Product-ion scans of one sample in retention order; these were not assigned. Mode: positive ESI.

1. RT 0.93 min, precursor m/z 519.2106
mz | 97.0238 | 117.0527 | 117.0712 | 146.0603 | 159.0927 | 168.8207 | 170.0595 | 182.0158 | 185.0133 | 188.0728 | 189.0721 | 192.9607 | 205.0509 | 205.0947 | 206.0059 | 206.0684 | 206.0976 | 226.9719 | 245.0992 | 251.0761 | 261.0538 | 272.9570 | 307.9683 | 311.1920 | 330.9009 | 336.0532 | 337.1078 | 338.1104 | 359.0132 | 366.1431 | 368.9848 | 370.8880 | 403.1677 | 410.0774 | 435.0807 | 463.8596
Relative intensity | 66 | 78 | 92 | 156 | 81 | 109 | 121 | 52 | 58 | 637 | 239 | 78 | 52 | 1000 | 55 | 52 | 225 | 58 | 66 | 61 | 69 | 55 | 58 | 72 | 52 | 89 | 133 | 55 | 55 | 58 | 61 | 66 | 63 | 69 | 55 | 63

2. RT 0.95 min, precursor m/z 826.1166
mz | 80.9502 | 146.0631 | 188.0691 | 205.1005 | 206.0966 | 207.0593 | 249.0565 | 252.9304 | 269.9384 | 290.9332 | 318.8831 | 337.1031 | 384.9395 | 413.9794 | 421.0654 | 427.9640 | 452.5125 | 455.9797 | 465.1128 | 484.5448 | 494.0101 | 500.5123 | 520.8196 | 537.9451 | 540.0109 | 552.1338 | 602.4528 | 622.0344 | 623.0336 | 624.0269 | 644.0256 | 654.1602 | 662.6670 | 668.6793 | 686.0208 | 713.0391
Relative intensity | 65 | 99 | 374 | 302 | 105 | 89 | 68 | 62 | 99 | 65 | 68 | 65 | 74 | 71 | 74 | 65 | 93 | 89 | 117 | 74 | 86 | 123 | 71 | 80 | 96 | 74 | 80 | 1000 | 198 | 93 | 86 | 83 | 77 | 68 | 68 | 65

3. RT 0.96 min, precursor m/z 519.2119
mz | 97.0277 | 118.0537 | 123.0588 | 130.0900 | 139.0936 | 144.0842 | 146.0585 | 154.9259 | 159.1002 | 170.0590 | 173.0807 | 188.0701 | 189.0740 | 192.9348 | 205.0951 | 206.0995 | 248.8979 | 267.1696 | 276.0290 | 276.9767 | 294.9214 | 306.9005 | 315.0518 | 332.0310 | 343.0056 | 361.8958 | 373.0266 | 411.8648 | 421.1647 | 431.4696 | 441.2245 | 446.5092 | 451.4590 | 466.6734 | 476.9641 | 488.0395
Relative intensity | 73 | 77 | 67 | 80 | 77 | 87 | 133 | 77 | 100 | 177 | 137 | 813 | 80 | 77 | 1000 | 107 | 120 | 93 | 70 | 103 | 73 | 90 | 73 | 80 | 97 | 107 | 87 | 80 | 87 | 80 | 93 | 73 | 127 | 70 | 97 | 120

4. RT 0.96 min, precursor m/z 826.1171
mz | 147.0026 | 168.0321 | 183.9663 | 188.0745 | 203.0551 | 205.0988 | 227.0794 | 247.9311 | 258.8998 | 287.9312 | 289.9227 | 290.9354 | 329.9593 | 331.9413 | 393.9619 | 399.0197 | 413.9793 | 426.9926 | 443.0320 | 470.8932 | 472.8970 | 477.9928 | 491.0518 | 503.0373 | 540.9193 | 573.1190 | 597.7628 | 600.1167 | 621.9335 | 622.0252 | 623.0399 | 624.0312 | 631.7795 | 644.0180 | 747.0254 | 779.9874
Relative intensity | 79 | 63 | 54 | 225 | 142 | 268 | 81 | 59 | 72 | 50 | 77 | 52 | 56 | 54 | 56 | 63 | 104 | 54 | 68 | 65 | 63 | 106 | 59 | 52 | 50 | 63 | 79 | 56 | 61 | 1000 | 219 | 124 | 52 | 54 | 63 | 65

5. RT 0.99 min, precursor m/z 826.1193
mz | 146.0593 | 185.0477 | 188.0700 | 193.0240 | 203.0386 | 203.0577 | 205.0965 | 205.1132 | 206.0993 | 212.9187 | 216.0065 | 228.0790 | 243.9352 | 284.9142 | 288.9333 | 291.9402 | 351.9688 | 395.8960 | 415.9768 | 439.4628 | 456.1069 | 490.9284 | 495.6040 | 501.3801 | 511.5083 | 523.1074 | 557.3228 | 622.0334 | 623.0316 | 630.0221 | 645.0306 | 648.0584 | 648.8398 | 652.6153 | 704.9836 | 729.9398
Relative intensity | 58 | 58 | 254 | 61 | 76 | 96 | 84 | 76 | 137 | 71 | 63 | 69 | 51 | 51 | 51 | 56 | 53 | 63 | 99 | 71 | 58 | 71 | 56 | 56 | 84 | 61 | 61 | 1000 | 160 | 63 | 157 | 58 | 61 | 63 | 56 | 69

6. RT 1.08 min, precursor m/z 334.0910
mz | 105.0289 | 124.0564 | 133.0832 | 136.0609 | 146.0577 | 149.0221 | 149.0594 | 150.0600 | 151.0669 | 173.0460 | 268.0377 | 282.0340 | 290.1025
Relative intensity | 27 | 37 | 23 | 44 | 22 | 24 | 1000 | 217 | 22 | 27 | 21 | 25 | 24

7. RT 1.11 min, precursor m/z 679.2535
mz | 134.0600 | 277.0306 | 278.9590 | 279.8099 | 300.8971 | 313.0843 | 314.9772 | 317.9408 | 324.8597 | 330.9944 | 332.2858 | 337.1041 | 338.0648 | 338.1075 | 363.1968 | 365.1338 | 365.9367 | 366.1330 | 367.1339 | 386.0024 | 397.7511 | 451.1640 | 465.0680 | 479.3672 | 492.9415 | 514.0586 | 539.9958 | 549.0185 | 556.5896 | 559.0681 | 584.2153 | 590.0101 | 600.5032 | 602.0364 | 645.9587 | 677.1181
Relative intensity | 78 | 44 | 34 | 72 | 34 | 62 | 44 | 32 | 50 | 58 | 38 | 457 | 38 | 109 | 34 | 1000 | 34 | 266 | 36 | 70 | 34 | 36 | 40 | 36 | 74 | 38 | 32 | 54 | 52 | 38 | 36 | 44 | 44 | 40 | 52 | 56

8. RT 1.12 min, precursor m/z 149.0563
mz | 95.0480 | 102.9691 | 105.0340 | 105.9630 | 106.0355 | 115.0142 | 122.0059 | 125.0151 | 128.9854 | 130.0444 | 149.0598
Relative intensity | 19 | 18 | 284 | 23 | 33 | 27 | 16 | 13 | 16 | 27 | 1000

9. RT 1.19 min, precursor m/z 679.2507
mz | 165.0161 | 167.0777 | 215.0229 | 277.0805 | 301.0867 | 337.0434 | 337.1026 | 340.2207 | 341.9727 | 365.0539 | 365.1379 | 365.2864 | 366.1363 | 367.1377 | 370.6845 | 430.8857 | 438.9510 | 447.2227 | 477.9863 | 490.7928 | 492.9601 | 510.4404 | 514.0997 | 522.8144 | 527.9104 | 540.1566 | 554.8193 | 559.1032 | 563.0488 | 570.8409 | 594.9720 | 603.0311 | 616.6561 | 622.0373 | 657.9844 | 668.0082
Relative intensity | 59 | 59 | 75 | 56 | 37 | 40 | 857 | 66 | 61 | 54 | 1000 | 40 | 452 | 84 | 84 | 75 | 44 | 52 | 66 | 47 | 59 | 70 | 54 | 44 | 61 | 42 | 49 | 56 | 80 | 89 | 54 | 77 | 37 | 54 | 40 | 44

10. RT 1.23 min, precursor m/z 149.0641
mz | 77.0392 | 84.9578 | 95.0470 | 97.9953 | 105.0331 | 106.0392 | 118.0104 | 128.9848 | 130.0352 | 132.0028 | 137.9992 | 138.0580 | 139.9871
Relative intensity | 91 | 285 | 116 | 136 | 1000 | 219 | 169 | 70 | 153 | 260 | 112 | 149 | 132

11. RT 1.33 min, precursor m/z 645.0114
mz | 142.0194 | 144.0621 | 149.0623 | 187.7827 | 196.7759 | 215.9681 | 291.9172 | 315.1168 | 327.3992 | 337.1049 | 338.3453 | 362.8937 | 391.2581 | 395.1161 | 395.9655 | 405.9279 | 436.0010 | 447.4233 | 452.9549 | 473.1056 | 503.0052 | 550.9080 | 582.7678 | 630.7177 | 643.1359
Relative intensity | 284 | 375 | 1000 | 636 | 182 | 307 | 318 | 193 | 295 | 261 | 273 | 420 | 307 | 261 | 239 | 284 | 250 | 443 | 261 | 193 | 364 | 216 | 591 | 409 | 273

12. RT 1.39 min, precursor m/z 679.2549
mz | 237.8958 | 244.0966 | 256.1288 | 288.9715 | 292.8287 | 330.7892 | 337.0334 | 337.0704 | 337.1062 | 337.2281 | 338.0862 | 339.1360 | 364.9151 | 365.0990 | 365.1356 | 365.1946 | 366.1340 | 367.1497 | 374.9077 | 420.0664 | 421.2275 | 442.1639 | 454.8542 | 507.5584 | 536.5344 | 539.3821 | 555.7795 | 567.8322 | 576.1548 | 578.5613 | 580.8647 | 584.8686 | 586.8373 | 587.8354 | 605.9828 | 655.0392
Relative intensity | 57 | 52 | 54 | 52 | 57 | 69 | 49 | 57 | 719 | 72 | 143 | 47 | 42 | 79 | 1000 | 54 | 126 | 54 | 64 | 47 | 49 | 57 | 64 | 59 | 42 | 47 | 79 | 62 | 47 | 49 | 54 | 67 | 42 | 81 | 52 | 74

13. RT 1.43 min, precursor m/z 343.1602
mz | 105.0338 | 149.0592 | 150.0665 | 163.0751 | 164.0790 | 178.9935 | 202.9624 | 209.0540 | 238.0330 | 245.0325 | 246.9904 | 256.9016 | 263.0802 | 269.9918 | 284.2942 | 285.0627 | 293.9064 | 301.0771 | 317.0198 | 331.2148
Relative intensity | 203 | 41 | 53 | 1000 | 218 | 58 | 63 | 79 | 56 | 53 | 41 | 56 | 46 | 89 | 46 | 41 | 58 | 61 | 41 | 58

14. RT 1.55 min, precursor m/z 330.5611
mz | 123.0488 | 149.0597 | 150.0651 | 151.0859 | 162.0551 | 178.9972 | 184.0048 | 184.0301 | 190.0464 | 191.0509 | 202.0190 | 209.0642 | 228.0534 | 237.2346 | 245.0365 | 256.0492 | 264.0122 | 272.0495 | 282.0309 | 290.0703 | 300.0418 | 310.0246
Relative intensity | 21 | 1000 | 25 | 20 | 158 | 24 | 22 | 24 | 45 | 24 | 32 | 42 | 22 | 24 | 24 | 34 | 43 | 22 | 110 | 26 | 73 | 46

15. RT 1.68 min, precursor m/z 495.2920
mz | 100.0731 | 129.1409 | 150.0629 | 155.1192 | 169.1253 | 201.0128 | 229.9530 | 240.1647 | 241.0848 | 246.0885 | 251.0732 | 253.0881 | 264.0740 | 288.9378 | 297.8818 | 301.9422 | 303.1868 | 323.9872 | 326.9448 | 337.1072 | 338.1035 | 359.2480 | 372.9232 | 394.0835 | 396.4060 | 406.3818 | 409.0498 | 434.0747 | 440.4764 | 458.1220 | 466.2845 | 470.5105 | 478.2837 | 492.1663 | 493.2790 | 495.2940
Relative intensity | 69 | 51 | 67 | 95 | 46 | 92 | 49 | 59 | 44 | 49 | 62 | 44 | 62 | 69 | 46 | 87 | 49 | 64 | 46 | 92 | 144 | 46 | 59 | 77 | 120 | 69 | 100 | 67 | 56 | 90 | 62 | 46 | 72 | 49 | 174 | 1000

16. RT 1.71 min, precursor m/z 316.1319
mz | 105.0335 | 106.0356 | 149.0592 | 150.0635
Relative intensity | 111 | 22 | 1000 | 114

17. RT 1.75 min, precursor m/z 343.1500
mz | 105.0317 | 119.0806 | 154.9971 | 163.0738 | 164.0786 | 164.1102 | 169.1733 | 184.0308 | 186.9964 | 198.9594 | 243.0615 | 255.9893 | 257.0074 | 258.8917 | 260.9930 | 265.0113 | 267.9846 | 282.0191 | 285.0257 | 319.0075 | 335.0849
Relative intensity | 176 | 43 | 60 | 1000 | 165 | 37 | 71 | 71 | 53 | 62 | 43 | 55 | 46 | 69 | 46 | 48 | 64 | 50 | 41 | 43 | 78

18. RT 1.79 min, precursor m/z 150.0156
mz | 77.0397 | 95.0217 | 95.0508 | 99.0035 | 105.0331 | 106.0383 | 116.9644 | 130.9604 | 132.1059 | 134.9599 | 139.9852 | 146.0302 | 146.9743
Relative intensity | 203 | 133 | 168 | 112 | 1000 | 496 | 210 | 161 | 224 | 196 | 147 | 112 | 175

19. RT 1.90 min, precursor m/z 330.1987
mz | 86.0972 | 87.0995 | 105.0319 | 149.0600 | 150.0620 | 156.0780 | 157.0830 | 183.1532 | 184.1552 | 195.1113 | 207.1277 | 211.1402 | 227.0240 | 231.0136 | 237.9494 | 263.0907 | 265.0907 | 274.1538 | 312.1932 | 330.1999
Relative intensity | 102 | 20 | 30 | 1000 | 30 | 129 | 23 | 46 | 32 | 23 | 29 | 78 | 25 | 21 | 25 | 23 | 27 | 68 | 28 | 81

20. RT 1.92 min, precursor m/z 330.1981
mz | 86.0795 | 86.0960 | 98.0571 | 105.0341 | 106.0381 | 110.0713 | 119.0468 | 126.0536 | 127.0421 | 144.9436 | 149.0076 | 149.0600 | 150.0626 | 156.0781 | 169.1314 | 182.0787 | 183.1284 | 183.1484 | 195.1136 | 205.7959 | 209.1385 | 211.1388 | 212.1532 | 219.0111 | 225.1339 | 237.1352 | 257.1922 | 263.0466 | 274.1576 | 290.9880 | 294.1817 | 306.6707 | 310.2042 | 312.1680 | 312.1889
Relative intensity | 45 | 145 | 23 | 68 | 22 | 41 | 21 | 37 | 21 | 26 | 31 | 1000 | 67 | 109 | 33 | 21 | 40 | 187 | 52 | 25 | 23 | 73 | 43 | 22 | 40 | 36 | 21 | 24 | 147 | 21 | 42 | 21 | 24 | 31 | 33

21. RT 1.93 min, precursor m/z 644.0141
mz | 149.0609 | 171.0960 | 226.9559 | 262.9551 | 273.0523 | 330.2081 | 335.3525 | 355.9222 | 358.2927 | 379.4676 | 385.1036 | 411.9558 | 432.4925 | 446.8622 | 459.4514 | 475.9607 | 507.9893 | 511.4391 | 514.1270 | 517.1229 | 538.8052 | 550.0319 | 562.8054 | 564.4388 | 582.0405 | 583.3477 | 600.6999 | 612.1519 | 622.0203 | 623.0106 | 641.0026 | 644.0048
Relative intensity | 126 | 82 | 56 | 56 | 91 | 103 | 82 | 65 | 56 | 68 | 56 | 53 | 88 | 65 | 68 | 56 | 65 | 50 | 50 | 62 | 82 | 71 | 71 | 56 | 50 | 62 | 47 | 65 | 91 | 68 | 85 | 1000

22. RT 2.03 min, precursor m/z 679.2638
mz | 201.0426 | 213.1219 | 245.9493 | 252.0541 | 298.9986 | 314.1424 | 337.0548 | 337.1046 | 338.1126 | 339.1154 | 354.8646 | 363.0874 | 365.0885 | 365.1353 | 365.8739 | 366.1390 | 367.1450 | 375.2440 | 407.0544 | 434.9601 | 440.8496 | 443.9034 | 463.2477 | 478.9415 | 479.8689 | 486.9847 | 522.1520 | 558.3582 | 570.1280 | 588.8334 | 616.1482 | 637.3475 | 643.9041 | 676.6674
Relative intensity | 33 | 39 | 54 | 30 | 49 | 31 | 31 | 384 | 159 | 38 | 43 | 26 | 56 | 1000 | 26 | 263 | 26 | 30 | 62 | 36 | 39 | 36 | 36 | 30 | 30 | 36 | 48 | 30 | 28 | 34 | 31 | 49 | 28 | 51

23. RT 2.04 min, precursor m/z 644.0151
mz | 149.0609 | 169.0879 | 200.8578 | 207.0796 | 259.0471 | 261.0184 | 277.0004 | 299.0468 | 300.9066 | 316.9142 | 333.0320 | 334.0984 | 334.9612 | 337.1049 | 338.1078 | 341.1561 | 374.0374 | 391.0869 | 447.0490 | 453.9752 | 469.0117 | 472.2437 | 499.9963 | 504.8805 | 505.9813 | 510.1435 | 517.0849 | 523.2115 | 562.0090 | 570.7302 | 587.8591 | 590.9284 | 598.5148 | 603.1953 | 641.0120 | 641.2079
Relative intensity | 383 | 532 | 362 | 660 | 617 | 681 | 511 | 404 | 383 | 340 | 362 | 681 | 362 | 1000 | 426 | 447 | 404 | 766 | 468 | 511 | 574 | 383 | 340 | 617 | 766 | 489 | 723 | 468 | 511 | 383 | 426 | 404 | 553 | 468 | 979 | 426

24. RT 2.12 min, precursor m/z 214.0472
mz | 84.9598 | 97.1038 | 130.9088 | 167.0108 | 167.0745 | 170.9852 | 179.9941 | 185.0214 | 214.0461
Relative intensity | 130 | 70 | 72 | 55 | 61 | 81 | 90 | 72 | 1000

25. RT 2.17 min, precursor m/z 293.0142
mz | 83.0846 | 99.0415 | 124.1114 | 139.9911 | 147.0428 | 152.0611 | 165.0569 | 177.1296 | 195.0386 | 205.0580 | 215.0176 | 223.0266 | 227.0316 | 229.9903 | 241.0406 | 248.0126 | 259.0463 | 266.0110 | 266.0397 | 269.0369 | 270.0685 | 274.1791 | 274.7866 | 278.0591 | 291.0862 | 291.1211 | 291.2370 | 293.0113
Relative intensity | 65 | 99 | 89 | 62 | 92 | 75 | 120 | 82 | 99 | 89 | 72 | 92 | 55 | 68 | 236 | 55 | 158 | 89 | 79 | 62 | 79 | 99 | 58 | 82 | 106 | 62 | 86 | 1000

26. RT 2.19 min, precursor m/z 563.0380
mz | 131.0363 | 156.0124 | 183.0425 | 230.0103 | 259.0802 | 271.0331 | 291.1169 | 292.9318 | 293.0143 | 293.2046 | 293.9435 | 294.0174 | 294.0753 | 295.0077 | 298.1068 | 311.0000 | 311.0321 | 312.0226 | 335.1045 | 337.1058 | 339.1053 | 346.0099 | 364.0006 | 407.1352 | 436.0914 | 443.3710 | 446.4843 | 468.2336 | 468.2695 | 498.2379 | 510.8695 | 513.2577 | 528.0282 | 540.3301 | 543.0184 | 548.9940
Relative intensity | 33 | 76 | 31 | 37 | 24 | 24 | 41 | 24 | 1000 | 28 | 46 | 258 | 31 | 114 | 30 | 30 | 27 | 42 | 31 | 55 | 28 | 44 | 41 | 44 | 26 | 40 | 39 | 32 | 39 | 48 | 31 | 35 | 28 | 41 | 27 | 26

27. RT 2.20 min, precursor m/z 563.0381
mz | 82.9447 | 134.9252 | 156.0079 | 158.0063 | 195.1106 | 215.0204 | 230.8900 | 235.1487 | 254.0057 | 271.0337 | 272.0394 | 278.1115 | 281.0889 | 289.9693 | 291.0764 | 293.0125 | 294.0136 | 295.0137 | 311.0204 | 312.0387 | 329.1216 | 344.9896 | 355.9924 | 363.0138 | 365.0253 | 371.8726 | 389.8918 | 409.1011 | 424.4794 | 437.0622 | 477.5136 | 484.8464 | 492.1245 | 502.0247 | 512.5034 | 542.9925
Relative intensity | 28 | 23 | 24 | 23 | 23 | 30 | 22 | 23 | 35 | 51 | 37 | 27 | 22 | 26 | 22 | 1000 | 235 | 139 | 33 | 45 | 28 | 29 | 38 | 26 | 24 | 23 | 24 | 26 | 33 | 24 | 26 | 24 | 24 | 22 | 35 | 27

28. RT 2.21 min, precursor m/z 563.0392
mz | 149.0575 | 165.2126 | 177.0148 | 202.0178 | 220.2436 | 240.1414 | 247.0732 | 253.0319 | 271.0343 | 289.9372 | 293.0119 | 295.0001 | 298.1281 | 311.0287 | 316.9939 | 319.1007 | 356.9566 | 382.2061 | 394.0664 | 398.4552 | 399.0269 | 412.1015 | 419.0950 | 424.9919 | 429.0233 | 433.3502 | 439.1569 | 461.0631 | 463.9315 | 483.0400 | 493.7812 | 515.5184 | 520.0297 | 533.0085 | 540.0240 | 560.1099
Relative intensity | 127 | 69 | 69 | 65 | 89 | 57 | 62 | 52 | 57 | 60 | 1000 | 57 | 57 | 114 | 60 | 67 | 60 | 60 | 82 | 57 | 77 | 72 | 57 | 62 | 55 | 65 | 79 | 65 | 60 | 65 | 69 | 60 | 57 | 74 | 77 | 65

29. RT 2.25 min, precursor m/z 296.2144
mz | 86.0921 | 87.0424 | 104.0497 | 116.0669 | 140.1400 | 158.1143 | 161.1272 | 163.1454 | 165.0923 | 169.1364 | 170.9768 | 171.9853 | 182.1552 | 186.9706 | 193.0385 | 195.0325 | 200.1178 | 201.0090 | 201.1281 | 205.0989 | 212.2058 | 215.0449 | 235.0193 | 236.0891 | 238.1709 | 239.1730 | 241.0240 | 241.0468 | 245.1315 | 250.0306 | 252.1008 | 256.1977 | 271.0328 | 277.1564 | 277.1912 | 296.2144
Relative intensity | 79 | 79 | 61 | 50 | 58 | 174 | 61 | 58 | 71 | 53 | 79 | 50 | 84 | 84 | 50 | 58 | 77 | 61 | 82 | 84 | 47 | 58 | 58 | 79 | 77 | 50 | 55 | 58 | 55 | 53 | 74 | 82 | 50 | 50 | 90 | 1000

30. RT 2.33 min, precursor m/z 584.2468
mz | 200.1104 | 270.1330 | 272.9420 | 286.8546 | 326.0552 | 327.7957 | 333.0420 | 337.1046 | 338.1064 | 339.2178 | 339.9039 | 339.9691 | 340.8725 | 340.9559 | 348.0550 | 366.0993 | 389.0952 | 410.8925 | 419.0686 | 425.1178 | 436.4976 | 443.2035 | 455.9877 | 459.9726 | 462.0591 | 466.2816 | 483.0070 | 487.5564 | 491.2603 | 494.5509 | 499.9029 | 519.1423 | 526.9440 | 549.1954 | 557.1708
Relative intensity | 118 | 481 | 81 | 67 | 64 | 111 | 57 | 1000 | 84 | 67 | 67 | 91 | 74 | 74 | 54 | 61 | 61 | 61 | 61 | 61 | 111 | 77 | 77 | 84 | 88 | 67 | 57 | 74 | 81 | 101 | 57 | 57 | 94 | 67 | 67

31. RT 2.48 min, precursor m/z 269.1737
mz | 81.0699 | 84.0821 | 95.0455 | 95.0832 | 96.0871 | 99.0830 | 109.1033 | 110.0662 | 121.0961 | 131.0861 | 133.0931 | 135.0793 | 135.1149 | 136.0610 | 149.1198 | 155.0670 | 156.0127 | 166.0963 | 169.0503 | 171.0437 | 179.0983 | 189.1672 | 193.0960 | 197.1139 | 205.9975 | 206.2219 | 211.1080 | 220.0087 | 233.0863 | 233.1509 | 245.9448 | 253.0932 | 256.0328 | 256.0862 | 266.0908 | 269.1710
Relative intensity | 86 | 71 | 68 | 74 | 74 | 95 | 123 | 95 | 120 | 68 | 104 | 92 | 95 | 77 | 92 | 55 | 117 | 77 | 68 | 64 | 107 | 68 | 64 | 123 | 89 | 80 | 58 | 74 | 74 | 104 | 74 | 107 | 71 | 98 | 71 | 1000

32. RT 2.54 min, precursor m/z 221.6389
mz | 79.0557 | 100.0297 | 100.0736 | 107.0487 | 108.0524 | 112.1152 | 119.0410 | 121.0624 | 129.1315 | 148.0730 | 149.0609 | 152.9490 | 163.0733 | 194.0874 | 206.0767 | 206.1149 | 207.1158 | 216.9711
Relative intensity | 54 | 46 | 37 | 1000 | 212 | 54 | 71 | 32 | 41 | 54 | 41 | 39 | 41 | 59 | 39 | 458 | 63 | 37

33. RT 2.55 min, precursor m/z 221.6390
mz | 100.0745 | 105.0301 | 107.0224 | 107.0486 | 108.0490 | 108.9753 | 109.0547 | 111.1024 | 116.1054 | 118.0705 | 121.0651 | 139.1015 | 157.1010 | 165.0239 | 170.0384 | 198.9563 | 206.1163 | 206.8642 | 207.1201
Relative intensity | 25 | 58 | 95 | 1000 | 91 | 38 | 24 | 41 | 23 | 23 | 61 | 44 | 29 | 29 | 28 | 28 | 521 | 23 | 46

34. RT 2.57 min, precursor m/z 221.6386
mz | 107.0485 | 108.0626 | 121.0615 | 145.0176 | 146.1671 | 149.0600 | 193.9631 | 206.1188 | 207.1181 | 208.1189 | 215.0219
Relative intensity | 1000 | 30 | 47 | 21 | 20 | 40 | 22 | 293 | 77 | 27 | 25

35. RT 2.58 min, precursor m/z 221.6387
mz | 85.0260 | 87.0463 | 105.0343 | 107.0485 | 108.0507 | 114.0918 | 119.0864 | 121.0661 | 148.1175 | 149.0698 | 175.0948 | 176.0754 | 178.0885 | 197.0148 | 205.1347 | 206.1168 | 207.0966 | 207.1219 | 208.8673 | 210.0427 | 215.0097 | 220.0979
Relative intensity | 66 | 50 | 75 | 840 | 160 | 46 | 50 | 197 | 70 | 114 | 53 | 42 | 48 | 44 | 50 | 1000 | 50 | 237 | 72 | 35 | 72 | 57

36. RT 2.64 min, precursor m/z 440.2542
mz | 84.0792 | 88.0489 | 119.0446 | 119.0867 | 120.0521 | 147.0441 | 148.0491 | 149.0383 | 161.0692 | 203.1075 | 205.1316 | 206.1183 | 207.1200 | 218.1224 | 223.1444 | 241.0737 | 272.9102 | 276.1999 | 277.1916 | 278.2074 | 294.1512 | 294.2166 | 295.2211 | 298.0249 | 303.1928 | 313.9010 | 323.0317 | 359.9347 | 393.9912 | 398.1422 | 405.1998 | 406.2900 | 415.0179 | 420.2300 | 425.2286 | 440.2513
Relative intensity | 40 | 40 | 56 | 49 | 37 | 467 | 107 | 34 | 43 | 31 | 87 | 1000 | 56 | 63 | 34 | 35 | 37 | 49 | 249 | 67 | 46 | 336 | 75 | 34 | 35 | 40 | 34 | 41 | 37 | 43 | 37 | 47 | 95 | 34 | 43 | 948

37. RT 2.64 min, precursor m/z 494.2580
mz | 136.0732 | 147.0445 | 149.0609 | 155.1174 | 165.0242 | 188.0769 | 197.0528 | 203.0148 | 206.0751 | 213.1160 | 234.9274 | 241.9851 | 247.1556 | 251.0665 | 285.0384 | 308.1917 | 323.0990 | 337.1065 | 339.1884 | 359.2407 | 361.0364 | 365.0698 | 380.7191 | 391.0528 | 397.0620 | 407.0532 | 409.0543 | 414.8711 | 420.1009 | 448.1547 | 452.5406 | 466.2518 | 480.0691 | 489.1451 | 492.3157 | 494.2646
Relative intensity | 129 | 85 | 57 | 64 | 46 | 46 | 53 | 46 | 57 | 51 | 60 | 74 | 51 | 44 | 53 | 51 | 53 | 80 | 67 | 51 | 92 | 51 | 53 | 74 | 51 | 57 | 136 | 71 | 53 | 48 | 57 | 46 | 48 | 126 | 46 | 1000

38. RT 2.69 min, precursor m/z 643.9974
mz | 149.0556 | 152.0172 | 219.0185 | 227.0589 | 233.0744 | 245.1824 | 254.9348 | 264.8735 | 267.0700 | 283.0838 | 311.1235 | 319.8376 | 320.9586 | 329.1562 | 329.2364 | 331.1512 | 331.2556 | 337.0984 | 372.0942 | 401.1760 | 413.4702 | 425.2415 | 426.9529 | 434.8886 | 457.1210 | 494.1139 | 503.9520 | 519.4728 | 526.4918 | 532.1390 | 559.1719 | 598.7769 | 640.9999 | 641.1464 | 641.2669 | 641.3326
Relative intensity | 384 | 339 | 369 | 354 | 415 | 477 | 292 | 354 | 292 | 431 | 492 | 308 | 308 | 600 | 384 | 400 | 538 | 1000 | 292 | 339 | 415 | 431 | 369 | 384 | 461 | 308 | 354 | 384 | 461 | 323 | 308 | 400 | 384 | 308 | 323 | 354

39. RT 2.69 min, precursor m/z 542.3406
mz | 100.0768 | 138.1104 | 146.0647 | 167.0686 | 171.1513 | 205.1345 | 206.1186 | 207.1250 | 215.0186 | 229.0724 | 246.0151 | 249.1166 | 277.1888 | 285.0065 | 318.1180 | 325.9480 | 337.1063 | 337.2122 | 338.8882 | 371.0813 | 373.0692 | 380.2296 | 401.9320 | 406.9820 | 410.8496 | 412.1222 | 425.2583 | 430.3223 | 438.1057 | 464.9300 | 467.0150 | 470.5122 | 473.8777 | 484.8066 | 487.4713 | 539.2656
Relative intensity | 731 | 284 | 254 | 239 | 619 | 366 | 1000 | 351 | 187 | 187 | 209 | 216 | 172 | 187 | 187 | 164 | 418 | 157 | 209 | 231 | 179 | 172 | 157 | 164 | 172 | 321 | 164 | 209 | 201 | 164 | 194 | 254 | 239 | 179 | 239 | 172

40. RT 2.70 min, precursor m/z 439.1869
mz | 137.0640 | 147.0395 | 174.9941 | 179.0020 | 191.0323 | 192.0593 | 201.0526 | 204.1010 | 206.1154 | 223.0741 | 234.0666 | 235.0759 | 244.0484 | 256.0595 | 257.1029 | 258.0312 | 263.0718 | 264.0673 | 277.0913 | 277.2077 | 281.0739 | 289.0148 | 293.1393 | 294.2144 | 308.0763 | 323.0922 | 324.1010 | 337.1044 | 339.2204 | 371.8182 | 378.1837 | 400.9144 | 419.4259 | 422.1601 | 437.2451 | 439.1902
Relative intensity | 125 | 177 | 119 | 119 | 96 | 167 | 228 | 167 | 132 | 113 | 141 | 145 | 100 | 177 | 109 | 93 | 109 | 141 | 96 | 103 | 96 | 90 | 93 | 167 | 119 | 248 | 109 | 93 | 180 | 109 | 135 | 93 | 129 | 225 | 125 | 1000

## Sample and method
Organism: Homo sapiens
Mass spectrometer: impact
Clinical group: healthy
Extract: ethanol-water (9:1)
Material: feces
Method: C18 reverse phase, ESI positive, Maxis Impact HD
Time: day 18
Data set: Malawi Legume Study
